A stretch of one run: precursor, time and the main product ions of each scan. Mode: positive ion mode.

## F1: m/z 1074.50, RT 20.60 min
mz,intensity
441.188,43
562.330,52
576.352,100
577.350,53
742.519,41
799.549,39
844.528,44
978.100,48
1051.930,49
1052.649,71
1052.754,69
1054.779,58
1055.662,71
1061.739,55
1068.586,42
1069.745,50
1070.622,39
1072.828,55

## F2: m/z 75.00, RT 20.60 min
mz,intensity
53.001,15
53.038,5
57.034,5
58.034,5
59.048,100
60.045,4
61.029,7
61.039,6
62.030,3
69.045,13
70.063,4

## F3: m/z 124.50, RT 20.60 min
mz,intensity
56.048,10
57.070,7
58.065,49
59.050,61
59.073,24
61.033,11
65.038,34
70.066,9
72.082,10
77.039,10
91.055,10
93.036,9
108.083,10
109.012,12
114.094,10
115.054,9
118.086,100
121.028,20

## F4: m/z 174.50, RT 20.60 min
mz,intensity
57.068,9
65.037,11
91.053,11
102.091,10
112.895,10
135.044,27
141.078,12
143.070,12
149.022,41
150.027,8
153.145,8
158.097,29
158.154,100
161.095,12
162.109,10
163.125,9
165.080,9
170.099,15

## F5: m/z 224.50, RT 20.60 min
mz,intensity
73.065,13
87.047,12
129.072,12
149.024,100
155.076,15
159.067,28
165.063,12
173.081,12
177.054,13
204.139,15
205.159,52
206.162,15
207.160,21
214.097,18
217.107,23
219.174,15
220.180,18
222.119,14

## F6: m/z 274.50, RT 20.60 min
mz,intensity
57.069,4
121.028,4
149.023,100
150.026,9
205.085,7
256.297,9

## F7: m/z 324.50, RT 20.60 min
mz,intensity
91.053,29
131.084,49
133.098,41
145.100,36
147.079,47
159.115,31
171.117,39
173.130,29
199.150,29
201.145,41
267.211,37
285.218,40
293.250,28
304.297,67
309.223,100
310.227,34
317.247,73
319.287,97

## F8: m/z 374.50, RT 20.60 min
mz,intensity
91.052,11
129.061,15
131.082,14
133.091,23
147.078,12
149.021,31
159.117,11
195.122,16
201.146,18
268.297,17
317.246,17
327.250,14
341.255,17
357.233,27
360.362,100
361.363,30
363.311,40
367.243,11

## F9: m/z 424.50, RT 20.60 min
mz,intensity
85.028,34
129.018,80
133.085,14
139.003,45
157.013,48
185.080,100
186.084,17
213.077,24
217.035,33
259.155,52
273.099,32
329.163,54
361.225,30
369.297,22
403.233,32
407.339,38
408.339,12
415.242,18

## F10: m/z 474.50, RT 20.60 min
mz,intensity
105.069,76
119.049,15
133.087,19
249.115,17
283.173,19
341.020,26
363.176,18
369.166,15
419.238,13
429.090,15
445.118,25
451.365,100
452.360,31
459.302,15
465.375,14
466.316,27
468.390,87
469.394,20

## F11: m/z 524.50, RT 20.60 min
mz,intensity
104.108,25
105.070,21
184.073,100
185.075,9
249.111,19
281.053,21
369.169,19
489.227,75
490.232,38
491.230,10
495.389,13
506.355,13
508.368,12
510.393,28
512.414,27
513.414,9
520.375,29
521.375,11

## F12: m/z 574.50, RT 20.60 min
mz,intensity
104.105,31
184.071,27
501.293,20
517.269,42
539.415,16
550.393,18
550.628,66
551.625,27
556.439,72
557.446,21
560.370,71
560.476,13
561.370,23
562.324,100
563.329,31
564.335,17
569.429,31
570.452,24

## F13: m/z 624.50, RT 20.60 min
mz,intensity
221.083,23
281.052,16
355.067,63
356.068,34
357.064,21
587.452,14
600.469,26
604.429,23
609.450,22
610.185,100
611.183,53
612.179,60
613.179,18
614.483,17
617.378,13
618.388,18
621.389,33
622.408,19

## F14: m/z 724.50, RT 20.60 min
mz,intensity
184.074,92
185.078,7
576.351,3
682.448,5
701.394,6
701.580,6
702.542,8
703.579,100
704.580,46
705.588,12
706.530,6
711.383,3
711.506,5
715.578,6
717.556,3
718.576,7
719.575,7
720.587,4

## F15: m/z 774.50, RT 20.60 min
mz,intensity
184.075,69
185.079,8
754.544,6
755.540,4
756.555,42
757.558,22
758.568,24
759.572,15
760.228,3
760.587,100
761.594,52
762.593,17
765.533,4
767.532,7
768.581,14
769.580,7
770.591,6
772.567,7

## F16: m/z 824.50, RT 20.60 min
mz,intensity
184.072,39
185.074,4
425.215,4
441.186,11
800.543,3
804.564,6
806.570,100
807.569,51
808.577,24
809.568,9
810.599,38
811.605,23
812.615,13
813.626,4
818.509,6
820.521,7
821.541,4
822.534,8

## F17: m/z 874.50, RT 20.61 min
mz,intensity
576.341,45
599.505,100
627.518,43
642.467,31
655.463,40
676.392,48
734.363,33
794.331,39
798.524,56
799.544,57
855.540,43
856.547,76
857.477,33
862.474,49
862.635,43
866.536,34
871.538,35
872.546,44

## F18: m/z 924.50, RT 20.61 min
mz,intensity
527.180,100
528.184,48
562.334,50
576.352,47
627.533,67
628.520,41
826.270,38
868.250,39
884.236,48
905.510,92
906.232,38
906.667,44
907.240,38
909.518,38
910.220,41
912.464,38
918.455,60
922.002,44

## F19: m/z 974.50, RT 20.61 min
mz,intensity
470.572,55
489.238,67
562.332,45
576.346,79
577.364,48
625.416,52
844.535,88
886.242,46
956.154,99
957.420,59
958.417,78
960.178,48
962.170,100
962.445,75
964.152,72
965.121,48
967.512,57
971.616,54

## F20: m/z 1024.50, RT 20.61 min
mz,intensity
527.190,37
528.187,35
562.343,39
576.350,97
798.542,43
880.280,45
946.170,47
958.167,53
964.133,35
1003.461,72
1004.480,36
1005.198,36
1006.483,48
1010.675,100
1012.712,37
1013.602,37
1015.376,48
1019.598,83

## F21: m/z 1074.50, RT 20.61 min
mz,intensity
576.338,100
578.335,48
741.531,48
742.541,48
888.226,45
944.160,38
956.164,47
1054.731,41
1055.741,98
1056.924,41
1057.647,73
1063.670,65
1064.476,41
1066.675,41
1067.647,57
1068.607,99
1069.712,41
1072.802,66

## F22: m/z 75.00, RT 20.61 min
mz,intensity
53.003,16
53.039,5
58.066,7
59.050,100
60.046,9
61.030,16
65.040,3
69.045,16
72.080,3

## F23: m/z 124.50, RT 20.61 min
mz,intensity
55.054,8
58.066,30
59.051,77
59.070,15
60.049,6
61.028,10
65.038,19
72.081,14
73.065,14
86.100,7
89.062,9
91.054,8
106.066,7
108.082,14
115.088,8
118.087,100
121.028,18
122.097,9

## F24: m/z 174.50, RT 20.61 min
mz,intensity
73.064,10
91.054,8
102.092,14
107.087,9
115.057,9
119.087,7
121.033,8
133.071,11
135.048,12
149.024,30
150.029,12
152.142,8
158.102,11
158.156,100
159.160,9
162.115,8
167.085,7
170.101,10

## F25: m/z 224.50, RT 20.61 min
mz,intensity
143.079,11
145.102,12
149.024,100
155.071,12
158.026,11
159.067,19
162.096,10
165.060,11
177.057,19
192.094,13
194.096,10
205.160,29
207.121,15
215.143,9
217.106,21
219.172,16
220.185,21
222.114,11

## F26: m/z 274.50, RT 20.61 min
mz,intensity
121.026,4
149.022,100
150.025,11
201.044,3
205.084,6
256.299,6
270.279,3

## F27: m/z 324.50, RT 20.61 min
mz,intensity
57.069,31
91.053,34
112.894,43
131.085,34
133.093,33
145.101,29
147.080,37
151.099,25
159.118,31
199.164,26
267.209,32
285.225,25
301.143,49
304.306,41
309.223,79
317.120,33
317.249,100
319.288,94

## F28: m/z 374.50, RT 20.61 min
mz,intensity
91.056,9
112.895,11
133.090,11
149.024,23
185.082,10
195.124,10
268.302,20
327.262,11
341.263,16
352.318,13
353.277,10
357.243,29
360.365,100
361.367,34
363.309,63
364.317,14
367.248,11
368.387,10

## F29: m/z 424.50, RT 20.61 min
mz,intensity
85.028,41
129.018,82
139.003,46
157.013,47
185.081,100
186.084,13
213.077,27
217.034,29
259.155,56
273.097,33
329.160,55
361.222,32
369.300,25
401.267,19
403.230,38
407.336,65
408.340,16
415.243,16

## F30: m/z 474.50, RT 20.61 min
mz,intensity
105.071,62
119.049,14
133.087,18
147.065,15
283.174,15
341.020,33
363.175,21
429.090,22
445.121,22
446.126,14
451.360,100
452.365,31
453.358,14
457.341,16
465.367,17
466.308,22
468.388,88
469.400,20

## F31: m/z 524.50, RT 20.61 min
mz,intensity
104.107,28
105.070,28
119.049,8
184.074,100
185.076,9
249.115,20
281.053,23
369.170,14
489.226,76
490.231,35
495.386,14
506.358,12
507.364,10
508.375,14
510.390,24
512.416,30
520.375,31
521.382,11

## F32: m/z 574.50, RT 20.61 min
mz,intensity
104.106,41
184.071,36
501.297,32
517.271,48
518.270,18
539.402,22
550.626,75
551.380,19
551.627,32
556.440,42
557.448,29
560.370,75
561.377,35
562.323,100
562.399,16
563.328,28
569.429,41
570.460,32

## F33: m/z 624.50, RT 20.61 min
mz,intensity
221.084,16
281.055,11
355.070,60
356.073,26
357.073,14
540.455,14
600.463,15
604.451,11
606.457,14
607.426,13
610.187,100
610.437,13
611.189,52
612.189,49
613.194,26
614.495,14
618.384,16
621.397,11

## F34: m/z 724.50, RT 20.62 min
mz,intensity
184.072,100
185.075,7
576.334,4
682.453,4
701.411,4
701.555,4
702.539,8
703.571,96
704.574,50
705.569,12
706.560,6
711.491,5
715.571,4
717.563,5
718.579,4
719.566,7
720.581,4
722.513,3

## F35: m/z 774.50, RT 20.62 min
mz,intensity
184.073,63
185.077,8
425.211,5
752.525,4
754.534,8
756.555,35
757.556,19
758.224,5
758.568,23
759.567,11
760.228,4
760.586,100
761.589,51
762.591,15
768.585,13
769.577,10
770.585,7
772.563,7

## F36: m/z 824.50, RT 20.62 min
mz,intensity
184.073,42
425.215,5
441.187,13
442.194,4
785.463,4
805.573,5
806.569,100
807.572,55
808.575,24
809.585,9
810.599,51
811.603,29
812.611,18
813.615,5
818.504,6
820.523,10
821.525,4
822.540,9

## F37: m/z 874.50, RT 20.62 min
mz,intensity
576.355,47
599.500,100
600.507,36
678.396,40
822.586,30
850.571,30
851.549,31
852.598,32
854.590,33
856.566,69
858.589,29
859.547,41
865.514,48
866.535,41
869.554,28
870.128,27
870.542,52
872.557,41

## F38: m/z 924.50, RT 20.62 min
mz,intensity
527.178,100
528.190,62
576.357,49
627.530,64
628.539,37
754.323,38
808.309,38
826.265,33
844.532,50
872.252,33
902.122,34
903.634,58
906.299,32
908.266,32
910.558,51
919.525,36
921.502,36
922.661,58

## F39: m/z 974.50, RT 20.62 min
mz,intensity
562.329,49
576.347,100
674.419,45
676.382,37
741.537,39
824.558,38
844.508,46
852.298,39
918.164,73
951.619,54
952.466,46
953.483,72
958.136,61
963.481,87
965.551,46
966.407,67
967.705,65
971.684,49

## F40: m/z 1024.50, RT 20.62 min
mz,intensity
562.357,63
577.364,76
692.370,48
727.542,49
798.539,55
942.221,59
944.181,67
958.193,52
972.100,53
1002.615,77
1006.443,58
1008.303,61
1010.710,47
1011.700,77
1013.125,100
1013.611,74
1020.595,54
1021.429,70

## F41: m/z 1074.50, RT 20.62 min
mz,intensity
576.339,100
824.564,37
924.201,39
926.229,65
1052.603,55
1054.760,59
1059.134,55
1060.803,52
1061.359,55
1062.580,76
1063.937,41
1067.930,55
1068.627,52
1069.721,73
1070.271,42
1071.623,49
1072.161,35
1072.821,42

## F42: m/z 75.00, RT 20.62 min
mz,intensity
53.002,13
53.039,6
56.048,4
58.868,4
59.048,100
60.043,5
61.029,11
69.044,10

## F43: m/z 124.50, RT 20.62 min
mz,intensity
58.066,74
59.050,71
59.073,23
65.039,33
72.082,19
73.066,16
77.040,16
79.054,11
89.059,15
106.067,10
107.067,8
114.093,8
118.088,100
119.091,11
120.077,12
121.032,23
121.062,12
122.096,23

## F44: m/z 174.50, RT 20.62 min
mz,intensity
57.070,9
81.069,8
102.091,12
107.047,12
112.894,9
121.028,11
128.060,9
135.044,21
149.023,39
152.140,10
158.095,12
158.153,100
159.086,8
159.156,8
163.122,9
169.084,11
170.092,13
171.107,10

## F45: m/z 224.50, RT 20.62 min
mz,intensity
57.069,12
73.064,12
91.054,11
95.086,13
112.894,17
121.027,15
143.083,12
149.022,100
150.026,12
159.065,14
177.052,16
177.128,13
195.127,12
205.157,55
215.149,18
217.108,25
219.173,31
220.181,24

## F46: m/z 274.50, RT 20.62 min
mz,intensity
57.069,3
149.024,100
150.027,10
205.085,7
256.299,6
270.280,3

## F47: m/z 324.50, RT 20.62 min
mz,intensity
112.897,27
131.086,23
133.093,46
147.082,28
151.096,37
171.120,22
201.149,24
267.212,25
285.225,25
293.250,24
304.303,39
307.256,22
309.223,30
317.121,42
317.251,55
318.262,20
319.289,100
320.293,20

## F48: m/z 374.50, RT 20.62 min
mz,intensity
112.895,15
129.061,14
133.090,22
149.025,34
195.127,17
201.149,19
268.305,13
317.246,15
327.256,13
341.267,23
355.085,11
357.243,38
358.243,14
360.365,100
361.366,44
363.313,80
364.321,25
367.246,17

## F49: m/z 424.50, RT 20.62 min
mz,intensity
85.030,42
129.019,84
139.003,48
157.015,45
185.082,100
186.085,16
213.077,20
217.036,30
259.157,49
273.100,30
329.163,58
361.226,27
369.301,22
401.269,27
403.235,37
407.342,79
408.343,25
415.246,15

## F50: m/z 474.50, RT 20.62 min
mz,intensity
89.059,14
105.070,58
133.085,18
221.083,12
283.176,16
341.019,30
363.175,28
419.241,21
429.091,22
445.115,26
446.121,24
451.362,100
452.369,26
453.369,12
459.315,17
466.305,31
468.387,81
469.391,23

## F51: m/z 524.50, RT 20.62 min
mz,intensity
104.106,20
105.070,25
184.073,100
185.077,12
249.113,17
281.052,28
369.170,15
489.229,57
490.233,32
495.386,12
506.362,11
508.376,12
510.390,23
512.416,26
513.413,9
520.380,27
521.380,11
522.358,9

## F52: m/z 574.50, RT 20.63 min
mz,intensity
104.108,33
184.074,27
501.297,37
503.260,20
517.277,24
518.278,19
539.414,24
550.629,84
551.395,22
551.631,33
556.445,79
557.447,19
560.371,60
561.375,29
562.332,100
563.333,26
569.436,47
570.455,33

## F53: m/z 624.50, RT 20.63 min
mz,intensity
221.087,18
281.054,13
355.075,55
356.074,30
357.073,18
600.474,18
601.485,14
604.447,13
609.453,19
610.188,100
611.190,51
611.356,12
612.188,55
613.192,18
614.484,12
618.391,28
621.414,22
622.399,16

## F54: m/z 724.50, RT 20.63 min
mz,intensity
184.073,100
185.076,8
425.216,5
576.343,5
682.459,5
701.562,4
702.539,9
703.573,99
704.578,47
705.575,15
706.552,7
709.462,6
715.577,4
716.323,4
716.546,5
717.574,4
719.577,8
720.567,7

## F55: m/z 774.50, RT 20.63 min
mz,intensity
184.072,67
185.075,8
425.215,4
754.544,6
755.547,5
756.552,40
757.555,19
758.212,4
758.568,29
759.568,13
760.585,100
761.587,50
762.586,20
767.537,5
768.571,17
769.569,12
770.584,7
772.582,9

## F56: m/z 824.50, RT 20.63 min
mz,intensity
184.074,41
425.217,3
441.191,6
785.458,5
800.553,3
802.556,4
806.571,100
807.575,58
808.578,24
809.590,5
810.603,40
811.609,27
812.615,17
813.614,4
818.520,5
820.529,10
821.530,4
822.532,10

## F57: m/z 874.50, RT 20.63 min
mz,intensity
576.342,31
599.512,100
600.506,48
657.464,24
660.442,29
664.442,32
676.406,24
736.364,23
850.563,29
852.562,40
854.518,37
855.556,30
856.563,45
858.563,27
860.527,28
866.518,33
867.529,25
872.551,31

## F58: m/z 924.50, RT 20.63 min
mz,intensity
527.186,66
627.526,66
628.536,79
692.377,44
794.352,61
810.292,42
844.536,45
901.506,50
902.553,69
903.535,75
903.617,42
905.447,54
906.266,44
906.513,87
909.548,58
914.561,100
919.515,53
922.674,47

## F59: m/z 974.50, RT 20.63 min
mz,intensity
576.345,88
692.390,50
750.348,41
898.209,79
930.204,45
950.656,41
952.459,54
958.150,64
960.155,100
960.406,46
962.168,41
962.581,41
964.123,67
965.489,52
966.700,80
972.112,47
972.186,52
972.444,51

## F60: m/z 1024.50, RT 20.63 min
mz,intensity
528.164,40
538.381,45
574.351,25
576.343,46
577.358,59
844.524,30
946.196,43
992.104,39
1001.552,44
1003.049,49
1009.612,28
1010.699,92
1011.748,100
1016.652,33
1017.388,50
1018.575,28
1021.308,28
1021.354,28

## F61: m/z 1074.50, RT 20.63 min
mz,intensity
562.314,72
576.334,43
725.589,41
741.519,34
756.391,35
794.504,50
798.539,100
799.545,43
844.517,37
845.516,51
942.167,97
946.163,35
1053.818,66
1057.707,49
1066.704,66
1067.632,87
1068.689,41
1070.631,33

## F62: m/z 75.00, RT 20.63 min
mz,intensity
53.002,11
53.039,10
55.057,5
59.050,100
60.053,9
60.081,5
61.030,10
69.045,13
70.066,5

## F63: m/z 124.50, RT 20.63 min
mz,intensity
55.053,10
57.068,7
58.065,71
59.050,70
59.071,17
61.064,8
65.039,24
72.081,10
73.064,15
77.040,12
80.047,9
91.053,7
107.083,10
108.076,10
114.090,17
115.050,7
118.085,100
121.030,30

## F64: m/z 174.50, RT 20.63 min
mz,intensity
57.069,12
102.090,10
105.071,10
107.087,10
112.895,12
128.060,9
133.063,9
135.044,21
149.023,45
152.141,9
153.070,10
158.094,16
158.153,100
159.078,9
159.156,18
162.117,9
163.121,9
172.105,10

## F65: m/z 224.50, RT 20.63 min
mz,intensity
57.069,13
119.081,14
129.069,15
130.068,14
140.999,15
149.023,100
159.064,23
177.053,13
193.158,13
201.145,13
203.138,12
205.156,90
206.164,15
207.168,15
214.093,22
217.109,15
219.172,17
220.185,34

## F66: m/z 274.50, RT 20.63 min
mz,intensity
57.070,4
107.070,3
121.029,3
149.023,100
150.026,15
201.046,3
205.085,7
256.298,6

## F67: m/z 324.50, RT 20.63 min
mz,intensity
57.071,21
89.061,22
112.896,17
119.087,17
131.086,26
133.093,32
147.082,19
151.096,43
171.117,17
267.210,22
285.218,28
304.299,29
309.222,43
317.118,22
317.247,57
318.250,19
319.285,100
320.292,29

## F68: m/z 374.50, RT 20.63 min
mz,intensity
89.059,11
91.056,9
112.895,12
129.057,9
133.087,15
149.023,29
195.120,18
268.300,14
341.269,16
352.324,9
357.237,51
359.239,9
360.363,84
361.371,23
363.311,100
364.312,35
365.314,9
367.249,18

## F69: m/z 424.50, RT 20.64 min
mz,intensity
85.028,43
129.018,74
133.087,18
139.002,40
157.012,46
185.081,93
213.075,29
217.033,27
259.153,50
273.096,30
329.158,50
361.221,26
369.298,27
401.266,34
403.233,38
404.235,14
407.337,100
408.340,26

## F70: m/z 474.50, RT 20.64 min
mz,intensity
105.069,52
112.896,17
133.085,23
147.064,18
177.112,18
283.174,21
341.017,31
363.172,26
429.087,24
445.121,39
446.118,16
451.359,100
452.366,40
453.375,17
459.318,18
466.310,33
468.386,100
469.394,21

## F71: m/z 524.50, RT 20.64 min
mz,intensity
104.105,23
105.069,20
184.074,100
185.075,8
249.114,15
281.053,26
369.170,12
489.230,57
490.232,24
495.389,12
506.355,13
508.375,17
510.394,24
511.396,9
512.415,25
519.143,10
520.373,30
522.362,9

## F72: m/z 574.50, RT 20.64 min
mz,intensity
104.107,36
184.075,42
501.304,22
503.264,22
517.269,31
550.628,79
551.218,17
551.636,46
552.412,26
556.437,53
560.367,77
561.383,28
562.333,100
563.330,37
564.426,28
569.430,41
570.446,50
571.441,18

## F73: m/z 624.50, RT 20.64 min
mz,intensity
221.084,20
355.070,60
356.071,20
357.066,12
600.462,13
604.437,15
606.454,14
607.457,13
609.450,25
610.182,100
611.182,47
612.179,51
613.187,25
614.177,17
614.475,17
618.381,13
619.380,12
621.398,32

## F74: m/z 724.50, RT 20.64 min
mz,intensity
184.073,100
185.075,11
666.479,4
682.459,8
683.460,4
701.559,4
702.536,12
703.569,96
704.578,54
705.581,11
706.570,6
709.451,4
711.487,5
715.580,3
716.532,4
717.567,4
718.563,6
719.566,7

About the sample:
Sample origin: Homo sapiens
Acquired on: TripleTOF 5600+
Material: serum
Method: SWATH positive mode
Clinical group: NASH without carcinoma
Dataset: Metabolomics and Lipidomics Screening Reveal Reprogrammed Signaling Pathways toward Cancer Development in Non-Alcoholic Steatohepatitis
